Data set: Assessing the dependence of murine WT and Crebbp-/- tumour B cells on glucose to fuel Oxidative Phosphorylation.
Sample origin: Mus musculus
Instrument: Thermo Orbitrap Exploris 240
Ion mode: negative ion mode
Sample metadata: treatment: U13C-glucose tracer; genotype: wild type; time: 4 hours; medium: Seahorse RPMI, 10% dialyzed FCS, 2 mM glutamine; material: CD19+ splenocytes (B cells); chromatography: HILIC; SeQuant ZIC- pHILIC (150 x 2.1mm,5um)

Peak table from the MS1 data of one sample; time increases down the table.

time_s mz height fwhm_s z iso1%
429 580.258 3.7e4 35 - -
430 74.025 1.4e5 47 - -
430 195.051 8.4e4 17 - -
430 166.051 5.6e4 15 - -
430 239.115 5.5e4 9 - -
430 146.046 3.4e4 37 - -
431 292.016 2.8e5 9 - -
431 298.114 1.1e5 8 - -
431 303.131 6.5e4 8 - -
431 310.078 6.4e4 9 - -
431 307.095 5.5e4 9 - -
431 166.050 5.4e4 21 - -
431 220.050 5.1e4 17 - -
431 293.016 3.3e4 7 - -
431 190.016 3.1e4 52 - -
431 223.050 3.0e5 18 - -
431 126.905 9.9e4 152 - -
431 172.000 3.9e4 46 - -
431 288.054 3.4e4 12 - -
432 191.020 5.3e5 50 - -
432 355.182 4.6e5 12 1 10
432 396.164 2.5e5 13 - -
432 303.122 6.8e4 12 - -
432 145.030 5.6e4 10 - -
432 328.925 4.9e4 41 - -
432 424.192 4.1e4 17 - -
432 274.177 3.2e4 6 - -
433 250.064 1.3e5 12 - -
433 423.208 1.0e5 16 - -
433 334.136 4.1e4 11 - -
433 263.067 4.1e4 12 - -
433 283.053 4.0e4 11 - -
433 445.005 3.8e4 13 - -
433 323.021 3.5e4 11 - -
433 213.113 3.1e4 169 - -
434 185.076 4.7e5 12 - -
434 92.035 3.6e5 15 - -
434 74.024 2.8e5 15 - -
434 371.160 1.8e5 11 - -
434 71.014 1.8e5 152 - -
434 248.072 1.6e5 19 - -
434 123.048 9.1e4 13 - -
434 629.234 7.5e4 12 - -
434 305.010 5.3e4 13 - -
434 365.140 4.4e4 9 - -
434 211.073 3.5e4 18 - -
435 129.019 5.7e5 49 - -
435 118.041 2.1e5 15 - -
435 105.038 1.9e5 15 - -
435 367.027 1.8e5 15 - -
435 167.066 1.1e5 17 - -
435 607.252 1.0e5 12 - -
435 179.056 6.8e4 16 - -
435 349.161 5.5e4 12 - -
435 136.052 4.9e4 14 - -
435 192.023 4.0e4 43 - -
436 289.050 1.4e5 14 - -
436 215.033 8.1e4 17 - -
436 149.055 7.0e4 14 - -
436 154.062 3.1e4 14 - -
436 223.061 3.1e4 10 - -
437 191.035 7.8e4 67 - -
437 189.077 5.6e4 65 - -
437 524.139 4.5e4 4 - -
437 265.002 3.1e4 11 - -
438 313.051 3.4e5 6 1 9
438 546.183 1.4e5 6 1 20
438 353.043 6.1e4 5 - -
438 543.161 6.0e4 6 - -
438 221.021 5.4e4 5 - -
438 568.165 3.7e4 4 - -
438 243.966 3.6e4 4 - -
438 78.919 3.6e4 150 - -
438 215.129 3.3e4 83 - -
439 375.950 3.0e5 6 1 17
439 208.017 8.5e4 6 - -
439 693.180 8.4e4 4 - -
439 577.097 5.4e4 9 - -
439 169.051 4.4e4 103 - -
439 241.144 3.7e4 140 - -
439 235.170 3.7e4 275 - -
439 217.030 3.1e4 15 - -
440 482.092 3.1e5 6 1 11
440 671.198 1.2e5 6 - -
440 298.972 1.0e5 8 - -
440 299.969 8.8e4 8 - -
440 629.089 7.7e4 6 - -
440 479.924 7.6e4 6 - -
440 572.080 7.4e4 7 - -
440 310.997 7.1e4 7 - -
440 818.195 5.4e4 5 - -
440 460.048 4.0e4 5 - -
440 236.005 3.2e4 5 - -
441 607.107 2.0e5 17 1 15
441 543.015 1.3e5 14 - -
441 732.122 1.2e5 14 - -
441 165.058 1.1e5 20 - -
441 492.042 9.9e4 15 - -
441 286.978 9.5e4 16 - -
441 419.957 4.9e4 22 - -
